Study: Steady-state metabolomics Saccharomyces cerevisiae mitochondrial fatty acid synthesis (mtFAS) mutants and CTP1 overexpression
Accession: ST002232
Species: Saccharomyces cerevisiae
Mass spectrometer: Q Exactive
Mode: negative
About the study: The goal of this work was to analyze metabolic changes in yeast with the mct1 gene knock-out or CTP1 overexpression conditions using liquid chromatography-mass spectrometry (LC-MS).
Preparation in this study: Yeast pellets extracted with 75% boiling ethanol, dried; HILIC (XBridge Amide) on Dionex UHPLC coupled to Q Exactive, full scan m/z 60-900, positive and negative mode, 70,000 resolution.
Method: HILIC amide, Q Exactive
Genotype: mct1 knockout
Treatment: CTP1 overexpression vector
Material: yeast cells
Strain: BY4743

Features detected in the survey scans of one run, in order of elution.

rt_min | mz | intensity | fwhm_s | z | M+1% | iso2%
3.61 | 103.018 | 2.0e6 | 3 | - | - | -
3.61 | 114.010 | 1.8e6 | 4 | - | - | -
3.61 | 183.031 | 1.5e6 | 3 | - | - | -
3.62 | 156.057 | 6.9e6 | 3 | - | - | -
3.63 | 82.041 | 5.6e6 | 1 | - | - | -
3.63 | 151.063 | 1.8e6 | 3 | - | - | -
3.66 | 82.030 | 4.8e6 | 1 | - | - | -
3.66 | 135.895 | 2.9e6 | 2 | - | - | -
3.66 | 238.085 | 2.3e6 | 4 | - | - | -
3.66 | 136.892 | 7.3e6 | 2 | - | - | -
3.66 | 82.041 | 4.7e6 | 2 | - | - | -
3.66 | 151.063 | 1.8e6 | 1 | - | - | -
3.69 | 82.030 | 5.5e6 | 2 | - | - | -
3.69 | 82.041 | 5.0e6 | 1 | - | - | -
3.70 | 168.067 | 9.6e6 | 5 | - | - | -
3.70 | 150.056 | 6.1e6 | 4 | - | - | -
3.70 | 82.041 | 5.8e6 | 2 | - | - | -
3.70 | 82.030 | 5.0e6 | 1 | - | - | -
3.71 | 135.895 | 5.5e6 | 2 | - | - | -
3.71 | 153.869 | 2.8e6 | 2 | - | - | -
3.72 | 91.034 | 2.1e6 | 9 | - | - | -
3.73 | 82.041 | 4.7e6 | 3 | - | - | -
3.73 | 119.049 | 2.1e6 | 4 | - | - | -
3.73 | 159.031 | 7.1e6 | 5 | - | - | -
3.73 | 120.021 | 7.1e6 | 5 | - | - | -
3.73 | 117.021 | 4.5e6 | 4 | - | - | -
3.73 | 108.021 | 4.4e6 | 3 | - | - | -
3.73 | 141.021 | 3.8e6 | 3 | - | - | -
3.73 | 121.028 | 3.8e6 | 3 | - | - | -
3.73 | 144.021 | 3.1e6 | 5 | - | - | -
3.73 | 131.041 | 3.0e6 | 8 | - | - | -
3.73 | 144.044 | 3.0e6 | 2 | - | - | -
3.73 | 118.005 | 2.9e6 | 2 | - | - | -
3.73 | 145.016 | 2.6e6 | 2 | - | - | -
3.73 | 124.016 | 2.2e6 | 2 | - | - | -
3.73 | 133.016 | 2.2e6 | 2 | - | - | -
3.73 | 102.010 | 2.0e6 | 3 | - | - | -
3.73 | 103.018 | 2.0e6 | 1 | - | - | -
3.73 | 156.032 | 1.9e6 | 2 | - | - | -
3.73 | 130.029 | 1.8e6 | 3 | - | - | -
